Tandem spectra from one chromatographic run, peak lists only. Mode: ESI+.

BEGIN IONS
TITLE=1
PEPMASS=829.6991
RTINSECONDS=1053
118.0862 4
184.0731 30
185.0757 2
398.3613 2
420.3445 100
421.3479 24
422.3515 3
432.3443 83
433.3472 21
434.3586 9
435.3613 2
436.3181 3
436.3781 1
END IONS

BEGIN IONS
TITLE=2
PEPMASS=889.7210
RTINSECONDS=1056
184.0727 18
185.0764 2
432.3448 2
492.3653 100
493.3689 29
494.3722 5
886.5136 1
END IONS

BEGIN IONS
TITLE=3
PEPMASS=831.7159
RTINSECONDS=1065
118.0858 2
184.0726 11
420.3443 74
421.3482 18
422.3506 2
432.3441 3
434.3600 100
435.3635 30
436.3189 3
436.3676 4
831.7153 1
END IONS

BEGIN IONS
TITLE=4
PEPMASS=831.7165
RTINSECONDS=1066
118.0861 2
184.0729 10
420.3443 69
421.3478 17
422.3503 3
432.3444 2
434.3598 100
435.3637 27
436.3183 2
436.3676 4
END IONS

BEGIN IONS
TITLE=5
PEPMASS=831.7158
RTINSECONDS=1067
104.0702 3
118.0860 6
168.0788 1
184.0726 33
185.0757 2
369.3365 1
412.3777 3
420.3444 76
421.3481 19
422.3508 3
424.3783 2
432.3441 4
434.3601 100
435.3637 27
436.3185 2
436.3684 4
831.7138 1
END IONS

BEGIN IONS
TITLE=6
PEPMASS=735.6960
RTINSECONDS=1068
86.0967 3
104.0705 28
104.1071 1
105.0740 1
118.0862 2
125.0000 3
168.0779 2
184.0728 100
185.0759 6
398.3624 25
399.3648 6
400.3698 1
577.5188 1
579.5340 2
732.5859 2
733.5908 2
END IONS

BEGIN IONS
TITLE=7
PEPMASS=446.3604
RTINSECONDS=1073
104.0703 14
118.0863 5
398.3629 9
399.3666 5
446.3602 100
END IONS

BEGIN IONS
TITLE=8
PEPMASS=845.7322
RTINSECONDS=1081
184.0729 12
434.3601 100
435.3633 27
436.3672 4
END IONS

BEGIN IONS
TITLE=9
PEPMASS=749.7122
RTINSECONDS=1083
86.0968 3
104.0705 69
105.0739 3
118.0866 3
124.9996 4
168.0783 3
184.0727 100
185.0762 7
186.0778 1
380.3513 1
412.3782 58
413.3817 15
414.3840 2
746.6042 8
747.6073 5
END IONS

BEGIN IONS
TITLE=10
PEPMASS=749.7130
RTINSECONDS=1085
86.0961 3
104.0705 64
104.1062 1
105.0733 3
118.0860 4
124.9998 4
168.0780 3
184.0728 100
185.0755 8
380.3526 1
412.3780 55
413.3819 14
414.3865 2
746.6029 8
747.6091 5
END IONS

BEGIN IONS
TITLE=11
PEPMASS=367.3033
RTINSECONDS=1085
114.0546 20
126.0542 76
128.0705 22
140.0699 51
152.0694 36
367.3034 100
END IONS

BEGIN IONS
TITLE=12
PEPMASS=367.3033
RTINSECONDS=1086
114.0546 20
126.0546 60
140.0701 36
152.0708 32
166.0856 20
367.3036 100
END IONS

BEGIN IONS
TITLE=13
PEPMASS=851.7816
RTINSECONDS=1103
118.0861 100
119.0891 5
184.0732 11
394.3677 3
426.3940 84
427.3976 23
428.4005 3
END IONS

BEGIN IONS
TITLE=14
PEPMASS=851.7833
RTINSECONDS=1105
104.0701 5
118.0862 100
119.0890 4
184.0733 14
394.3688 3
426.3938 82
427.3986 22
428.4001 3
END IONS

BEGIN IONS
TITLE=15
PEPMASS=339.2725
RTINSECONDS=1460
126.0549 79
140.0705 33
152.0704 40
154.0495 23
339.2719 100
END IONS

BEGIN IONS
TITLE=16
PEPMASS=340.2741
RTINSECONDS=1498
81.0695 2
83.0856 1
95.0854 3
97.1011 2
98.0599 1
104.0701 2
109.1010 1
110.0599 1
111.1158 1
114.0545 5
124.0750 2
126.0545 19
127.0581 1
128.0705 2
140.0701 7
152.0701 10
153.0730 1
154.0851 1
166.0856 3
303.3043 1
320.2578 1
321.3139 3
338.2681 100
338.3415 11
340.2747 3
END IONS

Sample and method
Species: Melophlus (sponge)
Study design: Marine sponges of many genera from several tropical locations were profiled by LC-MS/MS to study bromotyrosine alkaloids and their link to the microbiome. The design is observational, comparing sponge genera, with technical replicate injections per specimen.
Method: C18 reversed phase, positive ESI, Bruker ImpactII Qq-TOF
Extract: dichloromethane-methanol (1:1)
Material: frozen sponge tissue
Setting: Guam
Dataset: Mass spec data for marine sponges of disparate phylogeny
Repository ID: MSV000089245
